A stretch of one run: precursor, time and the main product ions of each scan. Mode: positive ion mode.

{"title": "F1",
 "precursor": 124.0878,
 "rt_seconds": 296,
 "peaks": [[84.9584, 517], [96.0448, 350], [113.0258, 450], [124.0856, 1000]]}

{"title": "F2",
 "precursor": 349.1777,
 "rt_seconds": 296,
 "peaks": [[153.9577, 67], [156.0621, 130], [199.9154, 62], [269.2599, 67], [286.0096, 93], [306.1652, 104], [306.2580, 67], [307.9349, 127], [316.1681, 88], [329.0561, 65], [333.9123, 67], [337.8788, 70], [342.9414, 75], [349.1791, 1000]]}

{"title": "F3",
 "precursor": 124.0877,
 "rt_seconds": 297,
 "peaks": [[80.0416, 301], [116.9717, 280], [124.0885, 1000]]}

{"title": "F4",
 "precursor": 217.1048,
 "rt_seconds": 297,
 "peaks": [[84.9605, 80], [115.9542, 83], [133.9303, 86], [164.1025, 128], [173.0834, 70], [174.9538, 134], [176.9522, 83], [176.9758, 56], [193.1264, 40], [217.1062, 1000]]}

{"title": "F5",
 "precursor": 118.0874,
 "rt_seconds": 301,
 "peaks": [[76.9326, 140], [104.0148, 112], [104.9414, 147], [118.0866, 1000]]}

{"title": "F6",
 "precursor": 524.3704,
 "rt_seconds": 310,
 "peaks": [[184.0727, 1000], [185.0790, 104], [192.9081, 101], [241.1044, 80], [292.9319, 112], [319.9020, 74], [352.1227, 85], [353.8621, 85], [367.7175, 96], [367.7862, 74], [482.7856, 82], [497.0476, 82], [522.3605, 104], [524.3755, 601]]}

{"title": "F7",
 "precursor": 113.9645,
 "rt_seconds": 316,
 "peaks": [[89.9510, 176], [90.9377, 146], [102.0130, 124], [113.9643, 1000]]}

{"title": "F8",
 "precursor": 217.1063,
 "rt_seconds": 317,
 "peaks": [[117.9803, 52], [119.0030, 71], [129.9794, 63], [131.0021, 63], [135.0388, 102], [135.9281, 55], [151.9369, 47], [159.0098, 77], [193.9938, 74], [217.1049, 1000]]}

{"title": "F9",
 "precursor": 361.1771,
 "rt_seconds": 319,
 "peaks": [[115.0596, 130], [128.9571, 102], [146.9852, 120], [194.8691, 181], [198.1485, 153], [216.8834, 120], [255.8465, 120], [278.8669, 116], [304.6867, 144], [330.9225, 130], [332.8531, 153], [338.0522, 111], [338.3818, 116], [361.1793, 1000]]}

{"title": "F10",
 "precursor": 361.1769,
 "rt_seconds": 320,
 "peaks": [[171.1138, 60], [184.9252, 65], [193.0212, 68], [222.8776, 110], [247.9384, 91], [265.9531, 78], [279.8734, 63], [285.9468, 78], [288.9359, 78], [289.0304, 63], [291.2835, 70], [315.8694, 86], [330.0448, 70], [361.1793, 1000]]}

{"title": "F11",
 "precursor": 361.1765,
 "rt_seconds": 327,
 "peaks": [[116.9320, 67], [116.9721, 124], [184.0064, 71], [184.8865, 64], [206.9720, 85], [249.0339, 71], [266.0790, 74], [267.9691, 106], [270.8723, 67], [292.9120, 82], [295.9179, 60], [345.1801, 74], [359.3553, 82], [361.1771, 1000]]}

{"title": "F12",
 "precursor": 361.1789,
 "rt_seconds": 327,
 "peaks": [[114.8682, 53], [149.0159, 68], [195.9836, 80], [227.1993, 80], [230.0263, 75], [252.8486, 46], [256.2277, 51], [262.1317, 44], [340.9439, 85], [347.8777, 51], [357.8712, 44], [358.3608, 53], [359.3727, 46], [361.1756, 1000]]}

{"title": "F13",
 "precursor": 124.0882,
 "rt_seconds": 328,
 "peaks": [[81.0522, 172], [115.9653, 98], [124.0867, 1000]]}

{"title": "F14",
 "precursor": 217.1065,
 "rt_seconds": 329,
 "peaks": [[91.0568, 109], [133.9294, 124], [135.9228, 55], [142.9127, 65], [149.0260, 71], [150.9752, 46], [151.9387, 74], [151.9714, 59], [153.9367, 55], [180.9116, 95], [192.9688, 61], [198.8729, 59], [209.9724, 46], [217.1056, 1000]]}

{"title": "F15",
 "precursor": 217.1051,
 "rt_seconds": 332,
 "peaks": [[100.9905, 85], [120.9127, 96], [129.0740, 146], [133.9330, 146], [136.9285, 100], [151.9350, 89], [172.9121, 110], [174.8970, 96], [174.9508, 93], [175.9351, 117], [180.0099, 110], [185.1207, 171], [192.9552, 82], [217.1043, 1000]]}

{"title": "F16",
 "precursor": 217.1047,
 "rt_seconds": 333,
 "peaks": [[81.0344, 68], [92.8961, 64], [131.9753, 81], [133.9307, 60], [146.9951, 98], [151.9691, 124], [152.9679, 107], [174.8994, 98], [174.9524, 98], [210.9221, 128], [217.1050, 1000]]}

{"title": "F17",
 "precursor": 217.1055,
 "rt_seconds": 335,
 "peaks": [[91.0584, 112], [117.0708, 79], [133.9312, 229], [135.9243, 88], [136.9286, 82], [139.0360, 62], [149.9640, 59], [151.9341, 132], [158.0108, 68], [162.0888, 68], [169.9498, 74], [174.9615, 82], [193.9666, 68], [217.1055, 1000]]}

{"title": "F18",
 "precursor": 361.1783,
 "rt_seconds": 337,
 "peaks": [[131.0031, 73], [224.0456, 65], [224.9006, 57], [270.9149, 46], [276.9807, 41], [280.9607, 65], [286.1590, 82], [291.8925, 57], [292.8916, 33], [303.1294, 60], [310.1295, 68], [332.0096, 30], [361.1784, 1000]]}

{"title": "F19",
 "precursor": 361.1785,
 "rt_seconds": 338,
 "peaks": [[95.0872, 112], [129.0865, 115], [158.0136, 94], [190.0961, 87], [199.1507, 108], [234.0802, 77], [266.9134, 98], [313.8417, 87], [316.8357, 105], [320.9337, 105], [335.1908, 87], [338.1594, 160], [358.1834, 94], [361.1780, 1000]]}

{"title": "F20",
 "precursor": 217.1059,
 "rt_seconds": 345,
 "peaks": [[82.0297, 90], [117.0017, 104], [133.9267, 116], [151.9406, 55], [152.8967, 52], [155.0319, 81], [161.0966, 93], [171.9448, 55], [172.1763, 90], [191.9465, 110], [194.1196, 81], [201.1639, 55], [204.0962, 96], [217.1072, 1000]]}

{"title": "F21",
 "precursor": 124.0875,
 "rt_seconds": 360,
 "peaks": [[80.0504, 90], [84.0425, 125], [115.9698, 90], [124.0887, 1000]]}

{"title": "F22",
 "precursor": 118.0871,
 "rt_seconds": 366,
 "peaks": [[76.9360, 60], [91.0547, 37], [107.0187, 64], [108.0168, 76], [118.0874, 1000]]}

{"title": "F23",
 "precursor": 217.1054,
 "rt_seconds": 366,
 "peaks": [[116.9873, 70], [135.9242, 124], [151.9444, 229], [156.8912, 101], [158.0821, 85], [167.9645, 109], [174.9070, 143], [174.9608, 89], [175.0953, 66], [176.9561, 74], [190.0086, 124], [194.9602, 89], [211.9236, 78], [217.1031, 1000]]}

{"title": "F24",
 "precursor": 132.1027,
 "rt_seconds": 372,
 "peaks": [[86.0625, 73], [86.0974, 511], [97.0194, 83], [111.0200, 75], [115.9641, 113], [121.9664, 35], [132.1030, 1000]]}

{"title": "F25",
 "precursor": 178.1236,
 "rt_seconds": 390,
 "peaks": [[114.9736, 73], [116.9732, 33], [118.9426, 81], [119.0463, 116], [135.9259, 62], [137.9211, 51], [145.0612, 53], [147.1087, 70], [152.9683, 48], [153.9365, 163], [155.9720, 53], [178.1242, 1000]]}

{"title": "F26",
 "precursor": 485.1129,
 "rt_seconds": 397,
 "peaks": [[99.0420, 107], [212.0324, 83], [239.9106, 93], [258.0944, 79], [283.0390, 76], [299.1206, 83], [346.8276, 107], [352.0803, 76], [366.9450, 97], [379.7892, 76], [423.3560, 79], [449.3289, 100], [483.3688, 114], [485.1159, 1000]]}

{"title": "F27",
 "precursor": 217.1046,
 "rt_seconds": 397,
 "peaks": [[123.9647, 89], [128.9719, 83], [133.0277, 71], [136.9305, 83], [159.9693, 68], [174.8785, 60], [174.9581, 80], [175.9652, 95], [183.9790, 80], [192.9830, 143], [193.0267, 107], [209.1525, 89], [212.0103, 71], [217.1046, 1000]]}

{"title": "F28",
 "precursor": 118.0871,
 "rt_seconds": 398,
 "peaks": [[76.9309, 83], [118.0875, 1000]]}

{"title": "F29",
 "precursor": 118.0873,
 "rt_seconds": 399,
 "peaks": [[103.0191, 34], [104.9392, 42], [118.0876, 1000]]}

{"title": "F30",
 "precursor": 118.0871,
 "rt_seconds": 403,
 "peaks": [[116.9725, 58], [117.0703, 120], [117.8400, 46], [117.9625, 124], [118.0862, 1000], [118.1610, 46]]}

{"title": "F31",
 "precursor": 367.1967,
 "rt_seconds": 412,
 "peaks": [[100.9924, 480], [123.0474, 760], [153.0454, 540], [161.1319, 500], [173.0333, 780], [187.1094, 460], [209.0509, 460], [210.0551, 660], [210.1571, 740], [227.0524, 500], [249.1933, 820], [279.1300, 540], [337.1134, 520], [365.1353, 1000]]}

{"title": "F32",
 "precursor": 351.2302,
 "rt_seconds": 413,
 "peaks": [[121.0337, 101], [151.0941, 59], [161.1343, 83], [173.1352, 59], [181.0780, 65], [237.0828, 59], [254.9219, 96], [257.0973, 57], [292.8736, 83], [335.1250, 109], [349.1585, 47], [349.2308, 59], [349.2580, 52], [351.2335, 1000]]}

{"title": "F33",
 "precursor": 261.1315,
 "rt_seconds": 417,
 "peaks": [[105.0812, 123], [175.0084, 84], [176.9463, 138], [186.1198, 113], [210.8876, 94], [222.9640, 118], [223.0550, 153], [239.9925, 128], [243.1396, 108], [261.1341, 1000]]}

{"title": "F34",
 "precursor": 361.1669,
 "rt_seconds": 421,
 "peaks": [[140.9875, 348], [154.9653, 154], [159.0103, 199], [174.9912, 186], [191.0430, 240], [193.0495, 199], [219.0586, 208], [223.0291, 299], [229.0369, 213], [233.0221, 186], [241.0391, 290], [277.0779, 167], [359.1676, 625], [361.1647, 1000]]}

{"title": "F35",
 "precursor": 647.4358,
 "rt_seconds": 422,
 "peaks": [[127.0873, 24], [137.0637, 25], [229.0768, 23], [244.8046, 23], [314.0952, 25], [343.1945, 1000], [344.2000, 223], [345.2162, 25], [361.2072, 469], [362.2094, 94], [437.0377, 28], [443.1030, 27], [551.2426, 30], [647.4316, 56]]}

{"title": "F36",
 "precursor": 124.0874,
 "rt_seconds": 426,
 "peaks": [[80.0510, 135], [124.0899, 1000]]}

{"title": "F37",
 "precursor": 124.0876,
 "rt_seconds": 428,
 "peaks": [[102.9598, 131], [113.9640, 75], [115.9626, 159], [116.9733, 87], [124.0874, 1000]]}

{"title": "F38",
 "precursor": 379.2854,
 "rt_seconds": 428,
 "peaks": [[124.0724, 119], [181.1198, 71], [195.0663, 107], [223.0967, 95], [243.0361, 51], [284.9160, 123], [289.8317, 83], [318.2329, 103], [339.2698, 91], [341.0190, 103], [345.9346, 130], [352.8775, 83], [377.1699, 126], [379.2809, 1000]]}

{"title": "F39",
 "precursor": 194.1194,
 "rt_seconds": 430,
 "peaks": [[113.0991, 45], [133.9287, 86], [133.9671, 116], [154.9691, 90], [159.1941, 86], [176.9926, 104], [179.0080, 172], [179.9935, 78], [194.1187, 1000]]}

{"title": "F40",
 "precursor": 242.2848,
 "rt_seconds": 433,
 "peaks": [[115.9661, 132], [159.9361, 55], [177.9604, 91], [177.9777, 82], [195.9635, 91], [196.9511, 87], [200.9720, 87], [214.9872, 105], [218.0494, 68], [242.2860, 1000]]}

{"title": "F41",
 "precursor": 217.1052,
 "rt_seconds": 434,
 "peaks": [[92.9036, 94], [133.9332, 97], [174.9550, 123], [183.8707, 52], [184.0675, 68], [186.1956, 48], [189.0766, 100], [192.9678, 84], [217.1051, 1000]]}

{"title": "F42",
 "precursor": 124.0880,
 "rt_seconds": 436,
 "peaks": [[115.9658, 194], [124.0860, 1000]]}

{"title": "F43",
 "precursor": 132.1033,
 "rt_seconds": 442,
 "peaks": [[74.9389, 116], [86.0965, 1000], [88.0059, 75], [103.9550, 108], [106.1057, 71], [111.0194, 120], [115.9593, 54], [116.9710, 91], [132.1042, 618]]}

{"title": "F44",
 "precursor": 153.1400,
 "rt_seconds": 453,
 "peaks": [[97.9438, 138], [119.9393, 108], [153.1424, 1000]]}

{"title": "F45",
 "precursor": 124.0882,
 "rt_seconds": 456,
 "peaks": [[79.0203, 37], [88.0223, 35], [100.0140, 46], [105.0183, 17], [112.0105, 32], [112.0402, 35], [114.0230, 62], [115.9660, 61], [124.0876, 1000]]}

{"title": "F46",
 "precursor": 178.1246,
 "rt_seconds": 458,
 "peaks": [[91.0566, 31], [119.0480, 156], [123.0762, 36], [133.9793, 46], [153.9380, 66], [154.9768, 48], [159.9420, 39], [178.1245, 1000]]}

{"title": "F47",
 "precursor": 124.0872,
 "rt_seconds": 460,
 "peaks": [[100.9451, 100], [106.0276, 151], [124.0875, 1000]]}

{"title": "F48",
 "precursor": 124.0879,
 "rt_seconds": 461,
 "peaks": [[97.0766, 130], [115.9669, 141], [124.0861, 1000]]}

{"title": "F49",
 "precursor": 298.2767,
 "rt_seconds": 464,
 "peaks": [[85.1031, 72], [86.1073, 74], [89.0580, 67], [113.1327, 79], [117.0924, 72], [123.1181, 64], [145.1236, 62], [239.2395, 308], [240.2453, 88], [243.9191, 69], [257.2492, 1000], [258.2604, 107], [275.2578, 203], [276.2611, 146]]}

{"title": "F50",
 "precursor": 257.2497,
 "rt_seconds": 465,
 "peaks": [[89.0599, 208], [97.0641, 100], [115.9660, 100], [131.1107, 139], [132.9569, 74], [181.1511, 104], [183.0494, 100], [232.9989, 221], [233.9594, 100], [239.1404, 130], [240.0844, 108], [245.1582, 108], [255.2515, 104], [257.2477, 1000]]}

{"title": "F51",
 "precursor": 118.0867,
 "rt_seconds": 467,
 "peaks": [[76.9341, 52], [84.9457, 57], [118.0884, 1000]]}

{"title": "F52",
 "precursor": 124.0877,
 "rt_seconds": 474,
 "peaks": [[84.9612, 64], [96.0435, 59], [115.9630, 62], [116.9627, 89], [124.0880, 1000]]}

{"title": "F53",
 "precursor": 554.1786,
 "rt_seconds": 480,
 "peaks": [[183.1103, 155], [223.0659, 547], [224.0667, 149], [225.0466, 487], [281.0500, 199], [285.0082, 471], [299.0609, 427], [300.0722, 222], [355.0686, 1000], [356.0746, 184], [357.0672, 165], [371.1003, 775], [372.1029, 418], [536.9888, 158]]}

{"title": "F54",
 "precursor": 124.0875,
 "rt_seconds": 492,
 "peaks": [[99.9484, 73], [124.0871, 1000]]}

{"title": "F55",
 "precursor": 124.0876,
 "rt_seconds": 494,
 "peaks": [[90.9456, 77], [115.9651, 113], [124.0877, 1000]]}

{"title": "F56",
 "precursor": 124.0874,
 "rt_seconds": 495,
 "peaks": [[74.9384, 49], [115.9641, 49], [121.0173, 76], [124.0884, 1000]]}

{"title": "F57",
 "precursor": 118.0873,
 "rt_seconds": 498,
 "peaks": [[76.9324, 61], [118.0860, 1000]]}

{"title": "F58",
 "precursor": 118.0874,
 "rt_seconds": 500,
 "peaks": [[94.9436, 135], [112.9532, 62], [118.0864, 1000]]}

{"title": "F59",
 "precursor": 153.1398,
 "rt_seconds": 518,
 "peaks": [[98.0639, 103], [102.9449, 113], [135.9305, 50], [150.9933, 97], [153.1378, 1000]]}

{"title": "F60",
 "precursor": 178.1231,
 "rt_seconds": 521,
 "peaks": [[119.0476, 110], [135.9331, 106], [137.1083, 70], [152.9938, 40], [178.1250, 1000]]}

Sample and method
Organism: Mus musculus
Acquired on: Bruker impact HD (Q-TOF)
Study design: Maternal and fetal metabolites of pregnant mice at embryonic day 16.5 were profiled by LC-MS.
Time: embryonic day 16.5
Data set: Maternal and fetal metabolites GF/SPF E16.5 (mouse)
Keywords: Fetomaternal, Germ-Free, Pregnancy, Microbiome
